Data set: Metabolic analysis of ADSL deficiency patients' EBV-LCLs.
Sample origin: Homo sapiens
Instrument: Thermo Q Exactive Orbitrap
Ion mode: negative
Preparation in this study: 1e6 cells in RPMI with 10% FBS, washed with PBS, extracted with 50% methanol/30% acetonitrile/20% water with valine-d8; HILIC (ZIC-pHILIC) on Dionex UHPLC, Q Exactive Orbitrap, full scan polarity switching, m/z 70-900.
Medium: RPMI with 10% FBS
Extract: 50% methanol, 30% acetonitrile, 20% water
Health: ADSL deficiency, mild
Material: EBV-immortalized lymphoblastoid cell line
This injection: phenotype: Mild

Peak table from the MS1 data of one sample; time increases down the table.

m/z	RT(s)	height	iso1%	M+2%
80.917	10	1.9e5	-	-
76.970	11	2.0e5	-	-
105.936	12	2.8e5	-	-
86.000	12	1.2e5	-	-
154.943	15	5.5e4	-	-
85.030	16	4.0e5	-	-
76.970	16	1.8e5	-	-
125.899	23	5.4e4	-	-
94.993	23	4.9e4	-	-
117.929	28	3.1e5	-	-
85.030	29	3.7e5	-	-
125.900	30	1.0e5	-	-
85.030	34	4.0e5	-	-
156.943	35	1.0e5	-	-
80.917	37	2.5e5	-	-
142.051	37	9.5e4	-	-
125.900	43	9.9e4	-	-
219.209	43	6.3e4	-	-
212.835	44	5.8e4	-	-
85.030	47	3.9e5	-	-
76.970	48	2.1e5	-	-
110.000	48	8.4e4	-	-
80.917	52	2.4e5	-	-
123.902	53	3.3e5	-	-
117.929	53	2.8e5	10	-
171.848	53	6.9e4	-	-
105.936	54	3.6e5	-	-
125.900	54	1.2e5	-	-
76.970	56	2.0e5	-	-
194.869	57	7.6e4	-	-
178.815	58	7.6e4	-	-
196.867	61	6.9e4	-	-
125.900	62	1.2e5	-	-
80.917	63	2.5e5	-	-
169.850	64	2.1e5	-	-
176.817	66	5.4e4	-	-
134.973	66	5.0e4	-	-
80.917	68	2.1e5	-	-
132.929	68	5.4e4	-	-
170.997	70	5.3e5	-	-
199.007	70	8.6e4	-	-
214.833	70	6.4e4	-	-
305.176	71	7.9e4	-	-
184.062	71	7.6e4	-	-
226.109	71	6.6e4	-	-
223.109	71	6.0e4	-	-
243.088	71	6.0e4	-	-
240.088	71	5.6e4	-	-
241.072	71	5.0e4	-	-
143.916	72	3.2e5	-	-
134.895	72	1.7e5	-	-
175.061	72	7.0e4	-	-
386.183	72	6.6e4	-	-
328.156	72	5.6e4	-	-
297.135	72	5.5e4	-	-
810.531	73	5.5e5	49	-
819.520	73	2.9e5	57	-
125.900	73	2.1e5	-	-
745.505	73	1.9e5	-	-
821.534	73	1.7e5	75	-
832.516	73	1.7e5	-	-
393.769	73	1.6e5	-	-
808.514	73	1.3e5	54	-
797.536	73	1.3e5	68	-
758.499	73	1.2e5	-	-
799.552	73	1.2e5	-	-
535.284	73	1.1e5	-	-
873.552	73	9.1e4	-	-
842.594	73	7.4e4	-	-
865.506	73	7.3e4	-	-
239.093	73	6.4e4	-	-
897.554	73	5.9e4	-	-
793.504	73	5.6e4	-	-
473.283	75	6.3e5	33	-
489.278	75	3.8e5	34	-
859.535	75	3.4e5	59	-
857.521	75	3.4e5	65	-
833.520	75	2.8e5	-	-
666.062	75	1.5e5	-	-
802.567	75	1.5e5	-	-
881.522	75	1.5e5	-	-
771.519	75	1.4e5	-	-
417.769	75	1.2e5	-	-
824.550	75	1.1e5	-	-
784.515	75	1.1e5	-	-
871.538	75	9.0e4	-	-
795.519	75	8.0e4	-	-
801.572	75	7.9e4	-	-
557.338	75	7.4e4	-	-
618.479	75	7.1e4	-	-
98.399	75	6.8e4	-	-
98.397	75	5.4e4	-	-
848.547	75	5.3e4	-	-
425.259	76	4.0e5	22	-
465.305	76	2.4e5	-	-
421.228	76	2.2e5	19	-
513.311	76	1.7e5	-	-
719.490	76	1.5e5	-	-
800.552	76	1.4e5	-	-
401.201	76	1.2e5	-	-
899.568	76	9.5e4	-	-
349.242	76	9.5e4	-	-
367.359	76	9.1e4	-	-
79.955	76	7.3e4	-	-
397.227	77	6.2e5	20	-
321.211	77	5.6e5	23	-
441.253	77	3.5e5	-	-
469.285	77	2.7e5	-	-
305.216	77	2.6e5	-	-
485.280	77	2.3e5	-	-
273.128	77	1.4e5	-	-
741.528	77	1.2e5	-	-
333.208	77	1.2e5	-	-
279.164	77	1.2e5	-	-
529.306	77	1.1e5	-	-
365.343	77	1.0e5	-	-
387.186	77	9.6e4	-	-
893.576	77	8.8e4	-	-
718.419	77	7.9e4	-	-
573.332	77	7.9e4	-	-
536.506	78	6.4e5	45	-
291.200	78	4.5e5	-	-
738.510	78	3.7e5	-	-
321.221	78	2.9e5	-	-
673.483	78	2.3e5	54	-
327.149	78	2.1e5	-	-
299.260	78	2.1e5	-	-
720.499	78	2.0e5	57	-
388.253	78	1.6e5	-	-
319.232	78	1.6e5	-	-
508.474	78	1.5e5	-	-
79.956	78	1.4e5	-	-
699.498	78	1.3e5	-	-
645.451	78	1.3e5	-	-
329.249	78	1.2e5	-	-
355.322	78	1.2e5	-	-
726.546	78	1.1e5	-	-
235.134	78	1.1e5	-	-
373.169	78	1.1e5	-	-
826.563	78	1.0e5	-	-
828.579	78	9.9e4	-	-
850.564	78	9.0e4	-	-
870.589	79	6.4e5	52	-
772.530	79	6.3e5	-	-
842.557	79	6.2e5	46	-
750.547	79	6.2e5	43	18
716.525	79	6.0e5	-	-
762.509	79	5.1e5	51	-
768.557	79	4.7e5	50	26
640.402	79	4.4e5	31	-
866.558	79	4.2e5	45	-
872.604	79	3.9e5	50	-
313.079	79	3.1e5	-	-
277.183	79	2.8e5	-	-
894.589	79	2.8e5	70	-
714.510	79	2.4e5	40	-
326.234	79	1.8e5	-	-
96.959	79	1.8e5	-	-
327.233	79	1.7e5	-	-
644.600	79	1.5e5	44	-
806.593	79	1.3e5	-	-
860.604	79	1.2e5	-	-
730.540	79	1.0e5	-	-
571.209	79	1.0e5	-	-
898.617	79	1.0e5	-	-
251.149	79	9.1e4	-	-
322.167	79	9.0e4	-	-
778.527	79	8.9e4	-	-
756.556	79	8.6e4	-	-
397.333	79	6.9e4	-	-
687.414	79	6.4e4	-	-
253.218	81	4.7e5	-	-
269.249	81	3.5e5	-	-
271.228	81	3.0e5	-	-
804.578	81	2.8e5	52	-
534.490	81	2.7e5	-	-
279.233	81	2.7e5	-	-
874.619	81	2.2e5	-	-
896.605	81	2.1e5	48	-
740.526	81	2.1e5	-	-
807.560	81	2.0e5	56	-
700.530	81	1.7e5	-	-
279.128	81	1.7e5	-	-
698.559	81	1.5e5	-	-
267.233	81	1.4e5	-	-
248.080	81	1.2e5	-	-
854.593	81	1.2e5	-	-
307.265	81	1.1e5	-	-
305.249	81	9.5e4	-	-
342.229	81	9.0e4	-	-
369.302	81	8.9e4	-	-
295.228	81	7.9e4	-	-
295.265	81	7.1e4	-	-
91.179	81	7.0e4	-	-
744.556	82	4.2e5	49	-
209.086	82	3.8e5	-	-
297.244	82	2.7e5	-	-
834.587	82	2.6e5	-	-
269.213	82	2.3e5	-	-
471.173	82	2.0e5	-	-
